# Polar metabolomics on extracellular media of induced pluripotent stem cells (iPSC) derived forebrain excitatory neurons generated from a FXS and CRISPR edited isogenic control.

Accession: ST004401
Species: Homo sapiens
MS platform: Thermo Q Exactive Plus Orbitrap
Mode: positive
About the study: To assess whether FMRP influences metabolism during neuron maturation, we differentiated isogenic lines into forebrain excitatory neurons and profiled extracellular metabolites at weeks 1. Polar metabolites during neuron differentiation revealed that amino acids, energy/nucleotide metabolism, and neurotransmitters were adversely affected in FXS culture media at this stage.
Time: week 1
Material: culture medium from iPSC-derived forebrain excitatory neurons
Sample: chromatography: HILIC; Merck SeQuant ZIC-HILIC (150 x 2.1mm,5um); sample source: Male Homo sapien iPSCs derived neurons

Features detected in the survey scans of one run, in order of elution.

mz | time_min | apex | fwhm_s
118.078 | 7.38 | 3.7e4 | 7
330.129 | 7.38 | 3.7e4 | 9
160.116 | 7.38 | 3.3e4 | 16
292.035 | 7.40 | 7.0e4 | 14
97.040 | 7.40 | 4.8e4 | 27
214.942 | 7.40 | 4.4e4 | 19
194.137 | 7.40 | 3.2e4 | 14
150.128 | 7.40 | 2.8e4 | 10
255.101 | 7.42 | 4.2e5 | 12
123.055 | 7.42 | 4.1e5 | 107
119.086 | 7.42 | 1.2e5 | 181
173.916 | 7.42 | 5.2e4 | 19
172.169 | 7.42 | 4.1e4 | 17
182.165 | 7.42 | 3.0e4 | 7
80.948 | 7.45 | 1.9e5 | 26
365.207 | 7.45 | 9.5e4 | 59
128.082 | 7.45 | 8.2e4 | 53
353.207 | 7.45 | 4.5e4 | 17
198.965 | 7.45 | 4.0e4 | 20
105.066 | 7.45 | 4.0e4 | 19
200.962 | 7.45 | 3.8e4 | 16
163.120 | 7.45 | 3.2e4 | 10
292.023 | 7.45 | 2.5e4 | 9
118.045 | 7.45 | 2.5e4 | 10
181.061 | 7.47 | 2.8e5 | 12
212.104 | 7.47 | 1.3e5 | 19
172.060 | 7.47 | 9.3e4 | 13
82.945 | 7.47 | 8.6e4 | 25
338.082 | 7.47 | 4.7e4 | 12
203.102 | 7.47 | 3.9e4 | 17
139.098 | 7.47 | 3.8e4 | 16
226.118 | 7.47 | 3.7e4 | 14
187.144 | 7.47 | 3.3e4 | 14
124.087 | 7.50 | 3.2e5 | 29
319.093 | 7.50 | 1.5e5 | 10
169.074 | 7.50 | 1.1e5 | 10
402.148 | 7.50 | 7.0e4 | 10
341.075 | 7.50 | 6.5e4 | 13
212.084 | 7.52 | 1.5e5 | 14
230.102 | 7.52 | 1.2e5 | 13
316.100 | 7.52 | 1.2e5 | 10
260.124 | 7.52 | 9.5e4 | 12
383.217 | 7.52 | 9.1e4 | 66
96.064 | 7.52 | 7.2e4 | 22
308.134 | 7.52 | 5.9e4 | 25
133.097 | 7.52 | 5.4e4 | 39
717.060 | 7.52 | 4.9e4 | 12
182.093 | 7.52 | 4.7e4 | 16
184.030 | 7.52 | 4.2e4 | 22
178.086 | 7.52 | 4.1e4 | 35
342.118 | 7.52 | 4.0e4 | 10
238.144 | 7.52 | 3.7e4 | 13
175.144 | 7.52 | 3.0e4 | 7
156.984 | 7.55 | 3.3e5 | 22
248.113 | 7.55 | 2.6e5 | 12
258.097 | 7.55 | 1.2e5 | 12
150.058 | 7.55 | 6.8e4 | 23
362.156 | 7.55 | 6.1e4 | 10
115.958 | 7.55 | 4.9e4 | 16
137.059 | 7.55 | 4.7e4 | 27
192.102 | 7.55 | 3.9e4 | 20
184.133 | 7.55 | 3.7e4 | 19
123.067 | 7.55 | 3.7e4 | 16
144.081 | 7.55 | 3.6e4 | 10
194.081 | 7.55 | 3.3e4 | 14
166.061 | 7.55 | 2.6e4 | 12
114.055 | 7.57 | 3.6e5 | 20
141.006 | 7.57 | 8.4e4 | 27
240.086 | 7.57 | 8.3e4 | 16
340.047 | 7.57 | 7.7e4 | 13
444.056 | 7.57 | 6.9e4 | 9
501.054 | 7.57 | 6.2e4 | 7
177.043 | 7.57 | 6.2e4 | 10
497.060 | 7.57 | 4.8e4 | 12
233.872 | 7.57 | 4.2e4 | 17
178.035 | 7.57 | 3.6e4 | 9
225.124 | 7.57 | 3.2e4 | 16
189.123 | 7.59 | 3.9e5 | 29
158.154 | 7.59 | 2.1e5 | 46
212.106 | 7.59 | 1.7e5 | 19
713.066 | 7.59 | 1.3e5 | 12
196.097 | 7.59 | 1.2e5 | 17
141.066 | 7.59 | 1.1e5 | 71
715.063 | 7.59 | 8.5e4 | 12
336.053 | 7.59 | 7.5e4 | 10
711.069 | 7.59 | 6.6e4 | 14
212.109 | 7.59 | 6.4e4 | 14
179.040 | 7.59 | 4.6e4 | 10
212.112 | 7.59 | 4.5e4 | 19
164.093 | 7.59 | 4.2e4 | 19
709.072 | 7.59 | 4.0e4 | 12
184.145 | 7.59 | 3.2e4 | 14
118.099 | 7.59 | 2.7e4 | 20
144.102 | 7.62 | 2.3e5 | 46
180.087 | 7.62 | 1.6e5 | 16
120.056 | 7.62 | 1.5e5 | 17
338.050 | 7.62 | 1.0e5 | 10
183.087 | 7.62 | 1.0e5 | 10
165.076 | 7.62 | 1.0e5 | 13
182.033 | 7.62 | 9.0e4 | 29
446.053 | 7.62 | 7.4e4 | 12
499.057 | 7.62 | 6.5e4 | 12
174.994 | 7.62 | 5.5e4 | 19
186.149 | 7.62 | 5.4e4 | 30
285.047 | 7.62 | 5.3e4 | 7
448.050 | 7.62 | 4.5e4 | 12
152.983 | 7.62 | 3.6e4 | 16
102.055 | 7.64 | 4.2e5 | 6
144.066 | 7.64 | 4.0e5 | 40
198.011 | 7.64 | 2.2e5 | 20
118.090 | 7.64 | 1.2e5 | 42
240.109 | 7.64 | 1.2e5 | 56
158.981 | 7.64 | 1.1e5 | 22
129.055 | 7.64 | 9.5e4 | 14
134.081 | 7.64 | 9.3e4 | 20
200.008 | 7.64 | 8.3e4 | 23
85.029 | 7.64 | 7.6e4 | 16
97.029 | 7.64 | 5.4e4 | 10
241.032 | 7.64 | 4.9e4 | 9
83.050 | 7.64 | 4.6e4 | 10
228.123 | 7.64 | 4.0e4 | 14
223.119 | 7.64 | 3.9e4 | 16
145.049 | 7.64 | 3.0e4 | 13
297.159 | 7.64 | 3.0e4 | 19
246.097 | 7.67 | 3.1e5 | 13
240.142 | 7.67 | 9.2e4 | 33
284.134 | 7.67 | 7.3e4 | 20
147.065 | 7.67 | 6.7e4 | 17
152.107 | 7.67 | 5.4e4 | 32
188.092 | 7.67 | 5.1e4 | 32
292.036 | 7.67 | 4.2e4 | 10
143.004 | 7.67 | 4.1e4 | 12
70.529 | 7.67 | 3.6e4 | 7
180.113 | 7.67 | 3.3e4 | 7
110.072 | 7.69 | 4.4e5 | 40
161.096 | 7.69 | 9.6e4 | 51
317.134 | 7.69 | 8.3e4 | 27
186.076 | 7.69 | 7.6e4 | 19
137.046 | 7.69 | 5.5e4 | 29
166.134 | 7.69 | 5.1e4 | 35
214.107 | 7.69 | 3.3e4 | 17
212.122 | 7.69 | 3.2e4 | 17
151.062 | 7.69 | 3.2e4 | 26
167.154 | 7.69 | 3.0e4 | 9
211.996 | 7.69 | 2.9e4 | 13
326.082 | 7.71 | 3.3e5 | 12
347.094 | 7.71 | 1.8e5 | 14
216.087 | 7.71 | 1.3e5 | 13
137.065 | 7.71 | 1.1e5 | 43
313.176 | 7.71 | 8.4e4 | 66
234.185 | 7.71 | 7.0e4 | 32
105.066 | 7.71 | 4.3e4 | 6
201.160 | 7.71 | 3.8e4 | 30
182.165 | 7.71 | 3.7e4 | 9
212.066 | 7.71 | 3.4e4 | 22
116.090 | 7.71 | 3.1e4 | 12
145.069 | 7.71 | 3.1e4 | 10
101.108 | 7.74 | 2.5e5 | 84
120.056 | 7.74 | 1.8e5 | 4
284.197 | 7.74 | 7.5e4 | 10
445.128 | 7.74 | 7.1e4 | 7
128.107 | 7.74 | 6.5e4 | 98
154.049 | 7.74 | 5.8e4 | 12
112.076 | 7.74 | 5.8e4 | 22
149.060 | 7.74 | 4.0e4 | 16
280.088 | 7.74 | 3.7e4 | 6
137.107 | 7.74 | 3.7e4 | 17
124.087 | 7.76 | 2.5e5 | 88
515.189 | 7.76 | 1.4e5 | 9
198.080 | 7.76 | 1.4e5 | 43
118.082 | 7.76 | 1.2e5 | 13
207.107 | 7.76 | 1.0e5 | 68
89.108 | 7.76 | 7.0e4 | 46
174.087 | 7.76 | 6.5e4 | 12
461.105 | 7.76 | 6.0e4 | 10
416.373 | 7.76 | 5.5e4 | 7
179.093 | 7.76 | 5.0e4 | 48
84.056 | 7.76 | 4.6e4 | 16
169.076 | 7.76 | 4.3e4 | 25
200.165 | 7.76 | 4.0e4 | 10
353.207 | 7.76 | 3.8e4 | 12
120.061 | 7.79 | 3.8e5 | 10
320.074 | 7.79 | 1.9e5 | 12
439.123 | 7.79 | 9.2e4 | 9
428.275 | 7.79 | 7.2e4 | 7
423.146 | 7.79 | 5.8e4 | 10
124.079 | 7.81 | 1.9e5 | 6
198.043 | 7.81 | 1.3e5 | 16
440.093 | 7.81 | 8.8e4 | 17
236.081 | 7.81 | 8.1e4 | 14
502.276 | 7.81 | 5.3e4 | 11
274.187 | 7.81 | 4.8e4 | 9
236.164 | 7.81 | 4.4e4 | 33
120.081 | 7.83 | 4.6e5 | 6
217.062 | 7.83 | 3.7e5 | 13
190.051 | 7.83 | 2.9e5 | 27
214.099 | 7.83 | 2.7e5 | 39
190.107 | 7.83 | 2.6e5 | 68
161.092 | 7.83 | 2.4e5 | 14
120.056 | 7.83 | 1.2e5 | 16
